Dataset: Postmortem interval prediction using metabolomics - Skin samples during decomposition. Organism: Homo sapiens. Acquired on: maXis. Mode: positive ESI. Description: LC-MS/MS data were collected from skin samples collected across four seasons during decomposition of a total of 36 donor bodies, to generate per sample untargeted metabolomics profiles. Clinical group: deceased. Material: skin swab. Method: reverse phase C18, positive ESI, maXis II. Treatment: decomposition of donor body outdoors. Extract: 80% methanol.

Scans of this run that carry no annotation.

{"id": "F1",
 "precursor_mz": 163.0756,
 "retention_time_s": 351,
 "msms": {"81.0764": 10, "105.0128": 9, "105.0346": 44, "106.9706": 4, "163.0717": 100}}

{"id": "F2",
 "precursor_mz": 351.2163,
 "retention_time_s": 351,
 "msms": {"111.0062": 56, "121.1027": 58, "122.9987": 100, "141.0220": 67, "155.1041": 50, "161.0906": 54, "165.0823": 47, "171.1144": 39, "210.0932": 38, "223.0928": 64, "234.1461": 47, "247.2455": 41, "259.0503": 40, "279.1709": 43, "279.2333": 52, "315.1992": 39, "333.2065": 51, "344.1509": 42, "349.1919": 69, "349.2315": 72, "349.2717": 56, "349.6833": 48}}

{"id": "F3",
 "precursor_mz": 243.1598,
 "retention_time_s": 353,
 "msms": {"81.0697": 4, "91.0521": 3, "95.0830": 10, "97.1066": 7, "109.0608": 4, "109.1000": 9, "113.0882": 3, "115.0752": 3, "116.1079": 4, "123.1031": 3, "151.1145": 4, "154.0960": 4, "165.1728": 7, "169.1247": 4, "183.1443": 6, "183.1759": 33, "184.1755": 5, "187.1340": 9, "207.1838": 4, "227.1366": 3, "228.1540": 3, "243.1588": 100}}

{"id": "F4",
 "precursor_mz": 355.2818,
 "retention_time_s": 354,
 "msms": {"95.0851": 97, "109.0961": 27, "123.1235": 29, "167.1357": 23, "169.1189": 45, "175.1431": 27, "179.1822": 33, "205.1636": 21, "209.0906": 28, "217.1731": 24, "245.2101": 39, "245.2271": 50, "263.2345": 100, "279.2159": 37, "279.2412": 44, "282.3034": 23, "293.2434": 31, "337.2683": 30, "338.2328": 23, "353.2226": 29, "353.2578": 55, "355.2794": 52}}

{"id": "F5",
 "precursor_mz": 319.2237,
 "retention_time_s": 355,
 "msms": {"95.0891": 4, "150.0643": 3, "163.1160": 3, "169.1295": 3, "177.1100": 2, "209.1055": 3, "256.2425": 2, "270.1855": 1, "285.1970": 1, "288.0544": 2, "300.2625": 1, "300.2975": 3, "301.1593": 1, "301.2221": 18, "302.1776": 3, "302.2215": 3, "303.2112": 2, "317.1968": 9, "319.2209": 100}}

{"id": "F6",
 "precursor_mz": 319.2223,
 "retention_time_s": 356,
 "msms": {"81.0669": 28, "107.0814": 44, "113.0953": 49, "163.1199": 30, "183.1388": 10, "217.1522": 25, "222.1209": 39, "231.2008": 32, "243.1787": 25, "253.1461": 30, "283.1622": 38, "291.2364": 29, "292.1945": 18, "301.1597": 42, "301.2212": 74, "302.2455": 19, "303.2240": 26, "317.1488": 12, "317.2045": 100}}

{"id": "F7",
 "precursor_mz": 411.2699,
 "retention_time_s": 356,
 "msms": {"81.0669": 7, "119.0704": 6, "142.0864": 6, "156.0368": 9, "169.0457": 33, "188.0243": 9, "211.0820": 6, "229.1489": 6, "240.1356": 11, "241.0995": 8, "255.1182": 11, "265.1613": 6, "272.1181": 8, "277.2155": 7, "281.1360": 14, "282.1280": 6, "295.1492": 11, "296.0963": 6, "353.2642": 6, "393.2250": 7, "409.2545": 6, "411.2708": 100}}

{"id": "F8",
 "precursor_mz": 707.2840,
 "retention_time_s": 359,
 "msms": {"255.1824": 5, "281.1404": 14, "317.2134": 8, "319.2307": 7, "335.2215": 7, "337.1057": 11, "350.2168": 5, "363.2086": 32, "364.1788": 7, "364.2145": 23, "365.1355": 100, "366.1005": 7, "366.1408": 27, "367.1294": 11, "392.2392": 6, "393.2598": 85, "394.2307": 10, "394.2662": 21, "395.2554": 11, "411.2622": 26, "412.2673": 9, "704.4585": 6}}

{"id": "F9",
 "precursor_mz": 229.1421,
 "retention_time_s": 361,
 "msms": {"99.0863": 19, "105.0323": 23, "109.0995": 54, "123.1236": 16, "151.0866": 14, "158.1562": 30, "182.9510": 17, "185.0254": 30, "194.1214": 12, "210.1542": 22, "211.0766": 7, "211.1280": 17, "229.1447": 100}}

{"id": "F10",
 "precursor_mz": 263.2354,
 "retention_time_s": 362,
 "msms": {"85.0534": 5, "95.0856": 18, "97.0573": 6, "109.0944": 6, "111.0826": 7, "123.1185": 16, "125.0897": 5, "125.1284": 8, "131.0818": 6, "137.0898": 6, "149.1201": 7, "149.1361": 5, "161.0873": 6, "162.0992": 8, "179.1912": 8, "190.1640": 6, "219.2151": 6, "243.2054": 5, "245.2225": 48, "246.2461": 7, "247.1478": 6, "263.2319": 100}}

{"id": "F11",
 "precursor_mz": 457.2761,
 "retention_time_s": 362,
 "msms": {"111.0943": 18, "126.0885": 15, "129.0889": 18, "163.0748": 16, "175.1269": 22, "177.1658": 17, "203.1794": 22, "261.1227": 16, "265.1757": 15, "277.1952": 43, "279.2321": 24, "283.1794": 28, "293.2015": 16, "310.3177": 18, "337.1987": 18, "338.1560": 15, "355.2234": 15, "436.3131": 17, "437.3275": 25, "455.1784": 22, "455.3420": 18, "457.2705": 100}}

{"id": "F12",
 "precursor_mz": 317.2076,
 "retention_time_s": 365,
 "msms": {"83.0913": 7, "97.0984": 5, "105.0291": 6, "106.0307": 5, "118.0683": 5, "121.0892": 6, "149.0577": 40, "150.0624": 11, "151.0955": 6, "169.1626": 5, "176.1088": 7, "179.1341": 10, "181.1705": 6, "183.1588": 5, "197.1477": 6, "212.1668": 5, "239.2016": 5, "261.1446": 5, "263.2436": 9, "300.2108": 5, "315.1831": 8, "317.2066": 100}}

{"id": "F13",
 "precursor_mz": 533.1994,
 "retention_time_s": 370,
 "msms": {"133.0810": 41, "145.0981": 18, "163.0749": 100, "177.1071": 18, "208.1135": 20, "210.1315": 21, "217.1111": 18, "227.1017": 20, "261.0887": 21, "293.2540": 18, "362.1131": 41, "373.2415": 27, "381.0832": 20, "381.0961": 24, "386.2038": 19, "399.1176": 69, "400.1276": 25, "472.3494": 23, "503.1354": 34, "521.1523": 42, "531.3019": 21, "531.3653": 27}}

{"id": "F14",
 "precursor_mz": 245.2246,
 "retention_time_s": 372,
 "msms": {"91.0526": 11, "92.0584": 7, "95.0830": 7, "119.0878": 8, "125.1292": 6, "133.1011": 10, "137.1353": 6, "164.1125": 5, "164.1463": 6, "174.1367": 7, "175.1494": 13, "203.1686": 6, "205.1958": 7, "217.1517": 4, "234.1365": 4, "245.2264": 100}}

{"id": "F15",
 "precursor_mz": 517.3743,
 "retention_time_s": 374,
 "msms": {"89.0639": 3, "96.0942": 3, "116.0789": 3, "133.0881": 8, "139.1054": 3, "163.1466": 3, "179.1420": 3, "201.1559": 3, "223.0427": 3, "223.1250": 4, "227.1301": 11, "239.1777": 3, "240.1931": 3, "277.2094": 3, "300.2140": 3, "358.3270": 3, "451.2172": 3, "479.3547": 4, "481.3770": 3, "499.3202": 3, "515.3572": 9, "517.3680": 100}}

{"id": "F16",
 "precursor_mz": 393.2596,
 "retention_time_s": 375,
 "msms": {"92.0437": 9, "93.0718": 10, "97.0647": 9, "113.1307": 9, "123.0845": 11, "124.9987": 12, "133.0992": 10, "151.1063": 10, "167.0365": 8, "175.0800": 9, "179.0777": 13, "195.1273": 10, "219.1375": 8, "241.2162": 10, "245.1886": 9, "255.1430": 9, "263.2318": 14, "339.1951": 9, "353.1945": 14, "355.1802": 8, "391.2408": 8, "393.2603": 100}}

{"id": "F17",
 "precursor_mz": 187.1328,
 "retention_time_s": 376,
 "msms": {"81.0743": 4, "91.0610": 6, "93.0775": 5, "97.0944": 5, "99.0802": 15, "110.1062": 5, "123.0731": 3, "123.1161": 10, "133.0983": 6, "151.1105": 14, "169.1300": 12, "170.1253": 4, "187.1354": 100}}

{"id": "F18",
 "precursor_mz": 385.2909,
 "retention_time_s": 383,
 "msms": {"85.0592": 5, "90.0507": 7, "95.0816": 3, "107.0949": 5, "155.1083": 4, "167.1407": 4, "177.1104": 6, "178.0949": 4, "189.0346": 5, "189.1104": 5, "193.1863": 4, "195.1116": 3, "212.1039": 4, "239.2229": 4, "254.1796": 3, "255.1564": 4, "281.1819": 3, "298.2427": 3, "309.1596": 3, "349.2333": 3, "383.2156": 4, "385.2914": 100}}

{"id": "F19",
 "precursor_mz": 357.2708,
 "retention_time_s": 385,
 "msms": {"79.0504": 5, "95.0864": 6, "110.1074": 5, "121.0942": 7, "137.0941": 5, "153.1274": 10, "163.0731": 6, "164.0839": 6, "233.2260": 7, "234.2287": 5, "236.0278": 6, "243.2190": 7, "251.2336": 13, "261.2164": 14, "265.2510": 5, "279.2280": 100, "280.2372": 15, "281.2310": 7, "297.2422": 42, "298.2392": 7, "355.1934": 8, "355.2746": 9}}

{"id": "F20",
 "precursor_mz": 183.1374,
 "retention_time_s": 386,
 "msms": {"98.0649": 12, "113.0589": 11, "165.0561": 7, "165.1335": 23, "165.1583": 17, "166.1205": 15, "183.1407": 100}}

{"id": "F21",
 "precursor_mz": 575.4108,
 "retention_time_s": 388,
 "msms": {"123.1031": 1, "125.1368": 1, "133.0841": 1, "207.1351": 2, "227.1664": 2, "251.1294": 2, "277.2072": 1, "279.2228": 7, "280.2370": 2, "291.1194": 1, "293.1947": 1, "297.2402": 2, "299.2603": 1, "319.1960": 1, "333.1859": 1, "337.1096": 1, "399.3192": 1, "419.2009": 1, "557.4432": 2, "573.3934": 13, "573.4636": 2, "575.4095": 100}}

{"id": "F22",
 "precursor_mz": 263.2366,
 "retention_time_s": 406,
 "msms": {"95.0858": 23, "107.0747": 9, "107.0865": 9, "109.1017": 26, "120.0896": 10, "121.1027": 12, "133.1025": 14, "135.1071": 8, "147.1156": 21, "149.1314": 16, "151.1414": 9, "153.1234": 9, "163.1493": 24, "165.1644": 26, "175.1458": 20, "179.1849": 9, "189.1400": 8, "203.1673": 8, "203.1857": 15, "245.1611": 11, "245.2247": 100, "246.2336": 20}}

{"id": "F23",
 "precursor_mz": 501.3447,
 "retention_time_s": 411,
 "msms": {"152.1029": 23, "170.1081": 22, "173.1248": 25, "198.1153": 29, "201.1102": 22, "237.1572": 19, "261.1207": 19, "265.2421": 37, "275.0981": 23, "279.2273": 18, "322.1964": 22, "400.3194": 18, "417.3343": 18, "443.3312": 43, "462.3539": 33, "472.0752": 21, "480.3628": 100, "481.3704": 92, "482.3743": 37, "485.3332": 26, "498.3306": 22, "499.3522": 32}}

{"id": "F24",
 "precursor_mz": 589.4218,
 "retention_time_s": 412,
 "msms": {"113.0574": 2, "163.1174": 2, "189.1069": 2, "215.0780": 2, "229.1545": 2, "275.1145": 4, "293.2133": 3, "295.2135": 2, "303.2934": 2, "307.2246": 2, "309.2090": 2, "313.2596": 2, "337.1801": 2, "409.3349": 2, "409.3521": 2, "410.3351": 2, "436.2800": 2, "572.4550": 2, "573.3433": 2, "587.3693": 4, "587.4311": 6, "589.4249": 100}}

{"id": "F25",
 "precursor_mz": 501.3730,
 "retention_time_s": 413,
 "msms": {"105.0604": 2, "109.1069": 1, "117.0919": 3, "121.0660": 1, "129.0663": 1, "130.1222": 1, "164.0985": 1, "170.1150": 2, "175.1035": 1, "176.1433": 1, "177.1077": 2, "211.1284": 1, "264.1705": 2, "275.0793": 1, "462.3549": 2, "480.3440": 2, "481.3301": 2, "485.2865": 1, "485.3145": 1, "499.3414": 2, "499.3758": 3, "501.3734": 100}}

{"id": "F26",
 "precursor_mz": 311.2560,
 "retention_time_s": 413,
 "msms": {"93.0728": 51, "95.0838": 54, "111.0777": 71, "121.0957": 47, "137.0947": 66, "153.1380": 78, "163.1455": 39, "171.0767": 42, "181.1052": 59, "182.1140": 60, "201.1431": 46, "207.1417": 46, "209.1443": 53, "215.1754": 48, "231.1338": 40, "250.1886": 42, "257.2251": 46, "275.2135": 41, "291.1898": 63, "293.2408": 100, "295.2066": 66, "309.2286": 58}}

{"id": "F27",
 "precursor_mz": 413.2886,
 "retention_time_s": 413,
 "msms": {"83.0897": 49, "111.1164": 50, "121.1061": 68, "130.0430": 44, "170.1183": 41, "171.1179": 47, "188.9720": 53, "227.1237": 45, "231.0898": 51, "231.1615": 40, "295.1688": 43, "300.1719": 61, "307.2221": 44, "309.1483": 40, "356.2736": 53, "377.2605": 64, "377.3070": 63, "393.3122": 40, "393.3444": 66, "411.2701": 100, "411.3265": 75, "411.3661": 49}}

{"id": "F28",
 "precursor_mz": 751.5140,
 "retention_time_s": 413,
 "msms": {"159.1030": 1, "165.1295": 1, "191.1203": 1, "227.1266": 1, "251.1257": 2, "265.0998": 1, "265.1302": 1, "293.2143": 2, "299.1894": 1, "335.2684": 1, "339.2267": 1, "355.2785": 2, "362.2095": 1, "388.2289": 1, "399.3156": 1, "453.2589": 1, "603.0238": 1, "733.3107": 1, "733.5091": 1, "748.5844": 2, "749.5408": 1, "751.5138": 100}}

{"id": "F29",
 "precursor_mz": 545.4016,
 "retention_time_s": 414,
 "msms": {"179.0862": 2, "187.1340": 2, "189.1270": 2, "215.1285": 3, "227.1239": 2, "239.1813": 2, "245.1393": 2, "248.1384": 2, "280.2333": 2, "281.0202": 2, "285.2200": 2, "298.2615": 3, "298.2838": 2, "306.2045": 2, "375.1754": 2, "487.2954": 6, "488.2914": 2, "526.3702": 2, "543.2698": 2, "543.3336": 2, "543.3992": 6, "545.4042": 100}}

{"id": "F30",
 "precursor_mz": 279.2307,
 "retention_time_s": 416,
 "msms": {"81.0728": 61, "95.0873": 100, "105.0722": 94, "109.1058": 67, "119.0818": 64, "121.1017": 100, "137.1327": 70, "141.1334": 58, "151.0896": 76, "151.1149": 59, "153.1300": 64, "161.1402": 75, "163.1120": 59, "167.1442": 63, "169.1598": 59, "171.1385": 80, "177.1194": 58, "219.1699": 60, "223.1693": 83, "245.2297": 71, "261.2037": 90, "277.2162": 65}}

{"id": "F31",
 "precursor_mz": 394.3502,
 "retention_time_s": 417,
 "msms": {"95.0877": 29, "96.0474": 28, "133.0924": 49, "151.0980": 72, "152.1069": 26, "173.1314": 26, "177.1194": 53, "179.1385": 26, "183.1186": 27, "195.1238": 100, "199.1460": 24, "201.1634": 28, "237.2340": 26, "261.2201": 49, "265.0521": 24, "277.2169": 26, "333.3010": 44, "377.2827": 43, "377.3112": 52, "378.3267": 40, "392.3359": 64, "394.3465": 60}}

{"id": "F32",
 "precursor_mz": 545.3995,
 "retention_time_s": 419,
 "msms": {"109.1011": 2, "199.1044": 2, "209.1159": 2, "245.1422": 2, "249.1028": 2, "263.0422": 3, "265.1054": 8, "267.1169": 5, "293.2094": 3, "295.2231": 2, "337.1107": 2, "337.2700": 3, "375.1740": 6, "483.3471": 2, "487.2768": 2, "487.3030": 2, "491.3519": 2, "491.3899": 2, "527.3663": 2, "543.3412": 2, "543.3874": 7, "545.3997": 100}}

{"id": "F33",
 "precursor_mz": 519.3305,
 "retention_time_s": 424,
 "msms": {"109.0997": 16, "165.0849": 22, "184.0853": 9, "207.1022": 15, "218.1482": 12, "221.1061": 20, "225.1093": 18, "238.0997": 9, "239.0864": 100, "240.0989": 8, "249.1521": 8, "256.0929": 15, "278.1672": 9, "281.1007": 9, "335.2166": 8, "353.1851": 9, "429.3863": 9, "442.2591": 8, "501.3390": 13, "516.4033": 15, "517.3694": 8, "519.3256": 35}}

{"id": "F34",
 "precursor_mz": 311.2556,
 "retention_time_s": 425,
 "msms": {"95.0863": 15, "109.0980": 10, "127.1012": 10, "162.1245": 9, "180.1457": 10, "193.1451": 10, "208.2151": 7, "217.0683": 8, "223.2186": 8, "233.1815": 6, "239.1917": 8, "245.0564": 9, "251.7904": 6, "256.2643": 9, "264.0337": 8, "265.1927": 9, "265.2232": 7, "275.2523": 11, "293.2111": 21, "295.2197": 8, "309.2129": 7, "311.2529": 100}}

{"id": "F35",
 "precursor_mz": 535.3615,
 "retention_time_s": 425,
 "msms": {"117.0887": 11, "124.0500": 12, "165.0894": 26, "207.1026": 52, "207.1362": 97, "208.1429": 13, "225.1418": 7, "249.1441": 14, "251.0915": 9, "251.1279": 51, "253.0997": 23, "256.2572": 11, "266.1460": 18, "267.1566": 45, "278.2414": 7, "281.1333": 11, "298.1333": 62, "532.3337": 10, "532.3716": 14, "533.3096": 10, "533.3544": 29, "535.3602": 100}}

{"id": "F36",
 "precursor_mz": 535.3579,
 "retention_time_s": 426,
 "msms": {"117.0925": 9, "165.0896": 13, "207.1033": 30, "207.1374": 100, "238.1440": 6, "249.1427": 25, "251.1129": 19, "253.1109": 17, "254.1124": 8, "266.1496": 5, "267.1568": 45, "268.1389": 6, "269.1455": 6, "275.2036": 6, "298.1356": 40, "309.2024": 10, "337.2414": 10, "519.4144": 6, "532.3871": 16, "533.2725": 6, "533.3439": 17, "535.3656": 86}}

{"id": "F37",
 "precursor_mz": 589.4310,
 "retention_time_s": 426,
 "msms": {"100.1140": 3, "167.1192": 3, "175.1534": 2, "197.1297": 3, "221.1135": 2, "237.1321": 4, "245.2189": 2, "249.1898": 3, "251.1031": 3, "256.2576": 5, "277.2104": 6, "280.2451": 3, "281.1023": 5, "291.2013": 3, "292.1848": 2, "295.2307": 4, "305.1336": 3, "393.3536": 5, "411.3673": 4, "587.3710": 6, "587.4469": 4, "589.4282": 100}}

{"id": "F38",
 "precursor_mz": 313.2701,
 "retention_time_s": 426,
 "msms": {"81.0799": 39, "91.0498": 39, "99.0399": 28, "105.0346": 43, "115.0679": 22, "123.1196": 23, "146.1212": 27, "149.0361": 64, "149.0563": 100, "165.0918": 22, "173.1159": 25, "185.1460": 26, "215.1846": 22, "239.1969": 22, "243.1588": 26, "256.2637": 34, "277.2302": 22, "293.2101": 23, "293.2787": 25, "297.2658": 35, "311.2371": 27, "313.2697": 62}}

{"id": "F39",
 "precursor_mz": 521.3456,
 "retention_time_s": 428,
 "msms": {"137.0925": 14, "163.0752": 36, "165.0885": 33, "195.0983": 14, "207.0705": 19, "207.1029": 24, "208.1014": 15, "209.0766": 26, "210.0844": 32, "221.1138": 19, "222.0844": 45, "223.0962": 28, "224.1044": 17, "235.1298": 22, "239.0851": 24, "239.1607": 14, "254.0781": 24, "256.0938": 46, "267.1574": 14, "319.2278": 28, "519.3201": 50, "521.3509": 100}}

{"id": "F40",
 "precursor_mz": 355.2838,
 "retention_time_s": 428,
 "msms": {"90.0579": 33, "93.0740": 11, "95.0843": 12, "100.0266": 10, "135.1222": 11, "161.0918": 10, "177.0964": 11, "207.0156": 11, "223.1054": 12, "225.0726": 36, "243.0807": 10, "263.2386": 19, "265.2541": 15, "281.1313": 12, "311.1567": 10, "313.1480": 28, "331.3053": 11, "336.0960": 11, "337.2435": 11, "353.2656": 35, "353.2958": 16, "355.2786": 100}}

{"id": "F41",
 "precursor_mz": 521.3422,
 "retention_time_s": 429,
 "msms": {"163.0723": 18, "165.0850": 36, "178.0944": 12, "191.1214": 11, "207.0642": 33, "207.1019": 33, "209.0770": 43, "221.0762": 12, "221.1088": 19, "222.0847": 25, "223.0969": 39, "225.1111": 44, "235.1340": 11, "249.1431": 11, "256.0923": 33, "351.1755": 44, "352.1887": 11, "367.2091": 18, "503.3681": 12, "507.3577": 13, "519.3376": 55, "521.3454": 100}}

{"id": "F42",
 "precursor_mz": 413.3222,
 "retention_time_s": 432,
 "msms": {"95.0907": 4, "99.0841": 5, "108.0886": 4, "111.0817": 5, "131.0839": 4, "143.1078": 5, "161.1000": 6, "175.1541": 5, "177.1110": 4, "179.1370": 4, "192.1653": 4, "241.1596": 5, "245.2402": 4, "269.1718": 4, "277.2099": 10, "295.2179": 4, "297.1404": 7, "331.2720": 7, "387.2400": 4, "411.3314": 13, "411.3680": 10, "413.3185": 100}}

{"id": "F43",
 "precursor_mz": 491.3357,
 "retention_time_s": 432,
 "msms": {"89.0532": 10, "111.1186": 12, "131.0856": 10, "149.1314": 12, "196.0909": 8, "211.0927": 100, "212.0664": 17, "212.1080": 8, "213.1086": 10, "237.1837": 11, "242.2095": 9, "257.2117": 8, "277.2060": 8, "294.2013": 9, "303.2282": 10, "319.2240": 11, "472.3417": 11, "473.3900": 12, "476.3826": 8, "488.3757": 18, "489.3353": 36, "489.3752": 18}}

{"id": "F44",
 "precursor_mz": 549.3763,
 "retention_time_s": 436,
 "msms": {"95.0794": 4, "123.0519": 4, "151.0673": 5, "155.0915": 4, "175.0744": 4, "207.0987": 4, "235.1668": 4, "237.0803": 4, "247.1216": 4, "267.1327": 4, "309.0518": 4, "313.2581": 3, "322.1125": 3, "337.0794": 4, "337.1044": 5, "401.3486": 5, "530.3976": 4, "533.2773": 4, "546.3793": 11, "547.3029": 11, "547.3578": 50, "549.3792": 100}}

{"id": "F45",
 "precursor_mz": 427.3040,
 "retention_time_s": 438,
 "msms": {"87.0333": 4, "99.0817": 5, "109.1042": 7, "113.0545": 4, "123.1155": 4, "125.0650": 4, "155.1109": 5, "174.1376": 4, "185.1332": 4, "199.0012": 6, "213.0933": 5, "217.2010": 7, "221.2291": 4, "238.2212": 4, "279.2260": 6, "295.2298": 4, "372.2238": 6, "379.3077": 6, "411.3349": 7, "425.2999": 7, "425.3730": 4, "427.3031": 100}}

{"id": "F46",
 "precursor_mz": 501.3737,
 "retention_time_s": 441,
 "msms": {"97.0934": 3, "125.0971": 3, "125.1328": 2, "189.1000": 6, "222.1047": 2, "224.1314": 2, "227.0927": 3, "227.1201": 11, "228.1361": 4, "229.1022": 2, "245.1346": 12, "246.1450": 3, "259.1223": 4, "263.1898": 2, "311.2542": 14, "312.2648": 3, "315.2040": 3, "373.1885": 2, "481.3189": 6, "481.3559": 10, "483.3531": 4, "501.3727": 100}}

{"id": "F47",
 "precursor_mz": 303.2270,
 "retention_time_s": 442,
 "msms": {"107.0711": 8, "112.0560": 10, "145.0901": 6, "255.2186": 14, "281.0062": 7, "284.1171": 6, "301.2108": 7, "303.2256": 100}}

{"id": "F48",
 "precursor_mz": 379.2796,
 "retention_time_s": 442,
 "msms": {"89.0442": 16, "99.0374": 28, "131.0887": 21, "171.1254": 22, "183.0662": 20, "189.0975": 17, "191.1854": 25, "216.0168": 17, "234.2239": 15, "264.1975": 14, "267.1514": 17, "279.2079": 21, "296.1789": 15, "303.2209": 22, "304.2404": 14, "317.2504": 26, "319.0498": 20, "319.2810": 14, "377.0764": 15, "377.2971": 27, "377.3318": 20, "379.2745": 100}}

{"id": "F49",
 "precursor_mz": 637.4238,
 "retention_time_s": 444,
 "msms": {"165.0879": 14, "189.1161": 8, "207.0776": 11, "207.1324": 58, "208.1353": 12, "215.1327": 9, "251.1186": 18, "266.1485": 13, "267.1482": 20, "281.1358": 36, "293.1999": 9, "298.0827": 10, "298.1356": 15, "357.1617": 11, "380.2806": 8, "484.2974": 8, "619.4313": 8, "634.4384": 11, "635.3650": 15, "635.4193": 14, "635.4484": 12, "637.4251": 100}}

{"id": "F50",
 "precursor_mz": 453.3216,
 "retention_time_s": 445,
 "msms": {"81.0706": 9, "109.0977": 12, "112.0633": 9, "163.1550": 9, "165.1031": 13, "167.0619": 9, "171.0670": 8, "174.1455": 8, "249.1883": 8, "261.2176": 11, "265.2414": 9, "277.2180": 10, "289.1662": 8, "389.3393": 16, "417.3166": 9, "418.3146": 10, "419.3196": 9, "435.3524": 24, "436.3357": 23, "451.2987": 17, "451.3396": 14, "453.3225": 100}}

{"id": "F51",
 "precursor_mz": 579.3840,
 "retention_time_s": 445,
 "msms": {"163.0771": 31, "207.0983": 47, "221.1164": 30, "223.0642": 36, "223.0949": 100, "223.1279": 30, "224.0941": 29, "249.1916": 26, "262.9989": 29, "267.1190": 74, "267.1600": 27, "279.2325": 22, "295.2218": 32, "301.1625": 29, "314.1364": 34, "337.2280": 33, "353.1922": 22, "576.4044": 47, "576.4661": 27, "577.3404": 45, "577.3746": 43, "577.4120": 67}}

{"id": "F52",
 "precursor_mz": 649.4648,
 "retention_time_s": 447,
 "msms": {"163.1124": 11, "195.1043": 32, "196.1025": 19, "207.1005": 37, "209.1252": 13, "210.1080": 16, "221.1172": 16, "227.1350": 12, "251.1290": 12, "263.0005": 12, "281.1345": 47, "291.0764": 12, "319.2281": 33, "337.0989": 52, "338.0943": 12, "339.2762": 14, "350.1956": 11, "351.1893": 14, "351.2150": 13, "647.2928": 13, "647.4331": 100, "649.4696": 45}}

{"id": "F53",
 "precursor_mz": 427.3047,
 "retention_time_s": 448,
 "msms": {"95.0692": 10, "97.1067": 13, "127.0740": 10, "129.0967": 10, "153.0908": 14, "171.1220": 10, "175.1099": 13, "177.1232": 11, "187.1070": 8, "197.1271": 8, "201.1269": 9, "203.1438": 10, "243.1589": 10, "271.1638": 10, "299.2351": 15, "353.2790": 8, "393.3597": 8, "408.3706": 8, "411.3587": 24, "425.2365": 9, "425.3015": 21, "427.2986": 100}}

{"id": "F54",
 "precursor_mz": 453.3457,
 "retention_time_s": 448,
 "msms": {"127.1019": 39, "139.1080": 72, "153.1326": 49, "171.1344": 44, "173.1123": 55, "189.1089": 55, "247.2389": 47, "277.2260": 99, "279.2330": 77, "280.2406": 45, "281.2383": 45, "293.2102": 48, "297.2470": 48, "340.2772": 65, "407.3307": 46, "417.3151": 64, "417.3381": 52, "433.2486": 44, "435.3321": 40, "436.3504": 43, "451.2874": 43, "451.3224": 100}}

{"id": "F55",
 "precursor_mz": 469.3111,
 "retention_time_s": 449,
 "msms": {"97.1031": 43, "154.0926": 28, "154.1205": 80, "167.1081": 51, "181.1298": 40, "188.1292": 56, "189.1291": 46, "239.1904": 29, "277.1957": 29, "293.2054": 100, "294.2088": 36, "295.2162": 35, "297.2054": 39, "311.2212": 41, "367.1921": 30, "423.3091": 39, "449.3307": 54, "451.2974": 50, "451.3737": 28, "453.3567": 30, "467.2391": 40, "467.3404": 79}}

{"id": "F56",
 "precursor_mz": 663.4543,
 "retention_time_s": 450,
 "msms": {"154.0546": 10, "163.1103": 11, "195.1013": 17, "202.1536": 10, "207.1062": 16, "223.0943": 20, "224.0915": 16, "237.1040": 11, "289.2477": 13, "291.1861": 13, "307.1906": 11, "337.0978": 11, "367.2063": 17, "367.2584": 13, "385.2846": 10, "399.3281": 10, "502.4464": 12, "630.4330": 10, "660.4706": 11, "661.4447": 43, "661.4644": 43, "663.4484": 100}}

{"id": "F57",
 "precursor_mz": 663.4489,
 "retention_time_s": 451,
 "msms": {"159.1148": 10, "195.0956": 11, "207.0852": 12, "221.1070": 18, "265.1392": 10, "266.1371": 12, "291.1913": 11, "307.1755": 23, "308.1565": 10, "308.1917": 15, "319.2284": 12, "337.1061": 20, "339.2971": 10, "348.2477": 10, "350.2326": 14, "351.1831": 11, "365.2251": 12, "367.2058": 13, "660.4466": 15, "661.3094": 11, "661.4297": 44, "663.4552": 100}}

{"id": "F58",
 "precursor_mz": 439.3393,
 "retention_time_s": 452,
 "msms": {"109.1024": 34, "123.1079": 17, "171.1125": 24, "175.1521": 26, "189.1094": 31, "211.1305": 33, "217.1941": 25, "249.1964": 22, "263.2382": 22, "275.1928": 22, "280.2335": 18, "293.2106": 100, "294.2109": 35, "297.2619": 25, "305.1638": 21, "324.2557": 20, "375.3330": 18, "403.3144": 21, "421.3172": 43, "422.3310": 24, "423.3537": 56, "437.3594": 24}}

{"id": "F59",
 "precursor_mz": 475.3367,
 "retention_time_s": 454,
 "msms": {"166.0924": 3, "175.1194": 4, "178.0865": 3, "178.1664": 3, "193.0912": 3, "198.0880": 4, "201.1247": 3, "207.0286": 3, "207.1053": 3, "215.1264": 6, "217.1299": 3, "247.7642": 3, "313.2668": 3, "319.3017": 2, "413.3350": 3, "421.4522": 4, "433.2495": 4, "460.3580": 3, "473.2930": 4, "473.3209": 4, "473.3587": 3, "475.3394": 100}}

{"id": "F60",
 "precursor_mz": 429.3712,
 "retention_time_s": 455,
 "msms": {"147.1017": 30, "171.0732": 35, "175.1127": 38, "187.1528": 31, "201.1510": 35, "211.1445": 38, "225.1644": 48, "231.2151": 33, "278.1577": 33, "281.2092": 30, "286.2294": 30, "317.2397": 30, "327.2654": 38, "344.2687": 32, "353.2815": 37, "378.2675": 33, "392.3191": 30, "393.3493": 74, "411.2963": 35, "411.3688": 100, "412.3597": 82, "427.3281": 60}}

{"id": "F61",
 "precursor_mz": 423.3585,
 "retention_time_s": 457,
 "msms": {"93.0718": 23, "95.0876": 32, "99.0813": 29, "109.0993": 32, "121.0913": 26, "165.0736": 16, "169.0894": 19, "173.1260": 20, "183.1348": 18, "243.2011": 18, "279.2326": 100, "280.2251": 26, "281.2325": 17, "283.2655": 20, "292.2655": 17, "309.2562": 19, "405.3347": 32, "407.3001": 19, "408.3506": 42, "421.2648": 19, "421.3513": 36, "423.3552": 65}}

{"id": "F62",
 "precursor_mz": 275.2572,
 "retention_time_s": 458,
 "msms": {"149.0939": 54, "171.1121": 29, "175.1269": 39, "207.1417": 32, "215.1395": 8, "221.1509": 51, "232.1011": 16, "235.1758": 37, "246.1963": 17, "257.1646": 44, "257.2481": 100, "258.1342": 23}}

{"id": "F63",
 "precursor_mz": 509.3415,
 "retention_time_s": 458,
 "msms": {"83.0873": 3, "143.1070": 3, "177.1058": 5, "195.0620": 4, "197.0743": 3, "221.1153": 3, "227.1274": 4, "229.1279": 3, "239.2266": 4, "249.1400": 10, "250.1455": 4, "251.1657": 6, "257.2505": 2, "299.2616": 3, "339.2147": 4, "393.2182": 3, "491.3639": 3, "493.3513": 4, "506.3475": 3, "507.3239": 15, "507.3626": 17, "509.3429": 100}}
